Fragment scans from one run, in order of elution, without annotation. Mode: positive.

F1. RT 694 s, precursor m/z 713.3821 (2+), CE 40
(110.072, 21%), (116.724, 20%), (147.555, 20%), (177.189, 25%), (202.968, 60%), (226.080, 69%), (266.815, 20%), (304.235, 36%), (347.573, 22%), (360.919, 100%), (396.717, 22%), (536.886, 50%), (677.833, 24%)

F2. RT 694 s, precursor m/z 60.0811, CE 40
(59.069, 1%), (60.045, 2%), (60.056, 1%), (60.081, 100%)

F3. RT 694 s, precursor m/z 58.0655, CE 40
(56.050, 4%), (58.065, 100%)

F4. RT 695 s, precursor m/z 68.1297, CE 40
(66.116, 100%), (68.130, 4%)

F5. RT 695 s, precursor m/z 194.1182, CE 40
(72.081, 9%), (98.985, 16%), (123.011, 3%), (158.961, 49%), (176.972, 100%)

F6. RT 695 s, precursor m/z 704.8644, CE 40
(72.080, 2%), (98.984, 9%), (158.961, 28%), (176.972, 100%), (304.215, 4%), (326.286, 2%), (352.936, 41%), (570.292, 2%)

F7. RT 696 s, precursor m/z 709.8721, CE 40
(84.081, 100%), (273.890, 85%), (347.260, 83%), (571.830, 80%)

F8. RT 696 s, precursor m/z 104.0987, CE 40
(58.065, 6%), (60.081, 100%)

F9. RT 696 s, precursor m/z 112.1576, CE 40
(64.023, 40%), (95.061, 100%)

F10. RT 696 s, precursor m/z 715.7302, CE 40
(62.957, 27%), (143.166, 29%), (145.969, 33%), (181.981, 31%), (304.216, 100%), (413.915, 35%), (419.164, 33%), (542.295, 32%), (627.833, 40%)

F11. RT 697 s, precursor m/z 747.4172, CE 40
(52.129, 84%), (92.137, 70%), (132.381, 91%), (151.338, 75%), (165.014, 72%), (230.257, 100%), (267.616, 94%), (564.891, 76%)

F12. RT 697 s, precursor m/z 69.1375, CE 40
(51.095, 5%), (69.138, 100%)

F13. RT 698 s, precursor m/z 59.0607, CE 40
(58.065, 38%), (59.061, 100%)

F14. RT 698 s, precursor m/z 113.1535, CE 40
(58.999, 3%), (63.070, 4%), (66.116, 5%), (69.138, 100%)

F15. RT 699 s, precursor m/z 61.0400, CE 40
(51.141, 1%), (54.927, 1%), (61.040, 100%)

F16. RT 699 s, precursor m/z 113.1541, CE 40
(66.116, 6%), (69.138, 100%)

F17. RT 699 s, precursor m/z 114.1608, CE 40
(51.969, 36%), (67.929, 34%), (69.070, 97%), (79.054, 85%), (96.081, 100%)

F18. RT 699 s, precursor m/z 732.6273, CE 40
(165.115, 67%), (169.142, 100%), (358.444, 74%), (407.250, 76%)

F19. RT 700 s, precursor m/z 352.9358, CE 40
(98.985, 17%), (158.961, 53%), (176.972, 100%)

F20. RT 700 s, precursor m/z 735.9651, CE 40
(70.065, 84%), (84.044, 100%), (90.030, 65%), (120.081, 85%), (207.782, 70%), (214.848, 62%), (246.723, 66%), (304.231, 78%)

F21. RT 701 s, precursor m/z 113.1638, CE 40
(57.633, 1%), (60.262, 1%), (68.130, 1%), (69.138, 21%), (108.869, 1%), (113.164, 100%)

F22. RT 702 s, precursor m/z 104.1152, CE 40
(58.066, 12%), (60.081, 100%)

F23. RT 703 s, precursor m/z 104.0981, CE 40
(58.066, 6%), (60.081, 100%)

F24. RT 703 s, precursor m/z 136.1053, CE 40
(72.037, 25%), (109.011, 100%)

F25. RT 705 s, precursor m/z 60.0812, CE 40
(60.045, 8%), (60.056, 7%), (60.081, 100%)

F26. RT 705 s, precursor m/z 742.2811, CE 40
(70.065, 100%), (72.081, 52%), (84.081, 94%), (99.851, 50%), (214.990, 49%), (304.219, 80%), (494.703, 50%)

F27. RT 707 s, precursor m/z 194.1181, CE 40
(71.073, 2%), (72.081, 12%), (98.984, 17%), (123.011, 6%), (158.961, 53%), (176.972, 100%), (194.118, 2%)

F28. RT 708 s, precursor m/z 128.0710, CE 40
(67.014, 24%), (82.065, 100%), (128.071, 56%)

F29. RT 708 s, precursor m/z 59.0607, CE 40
(53.968, 1%), (59.061, 100%)

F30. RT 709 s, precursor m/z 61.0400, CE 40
(51.080, 1%), (51.287, 1%), (51.563, 1%), (51.774, 1%), (54.281, 1%), (54.390, 1%), (54.631, 1%), (55.472, 1%), (55.608, 1%), (56.899, 1%), (61.040, 100%)

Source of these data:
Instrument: Thermo Q Exactive HF-X Orbitrap
Study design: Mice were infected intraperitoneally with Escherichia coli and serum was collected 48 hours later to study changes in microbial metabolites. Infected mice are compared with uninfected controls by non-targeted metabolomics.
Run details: method: positive ion data-dependent MS/MS; run type: pooled QC; material: Blood (serum); chromatography: HILIC; SeQuant ZIC- pHILIC (150 x 2.1mm,5um)
Title: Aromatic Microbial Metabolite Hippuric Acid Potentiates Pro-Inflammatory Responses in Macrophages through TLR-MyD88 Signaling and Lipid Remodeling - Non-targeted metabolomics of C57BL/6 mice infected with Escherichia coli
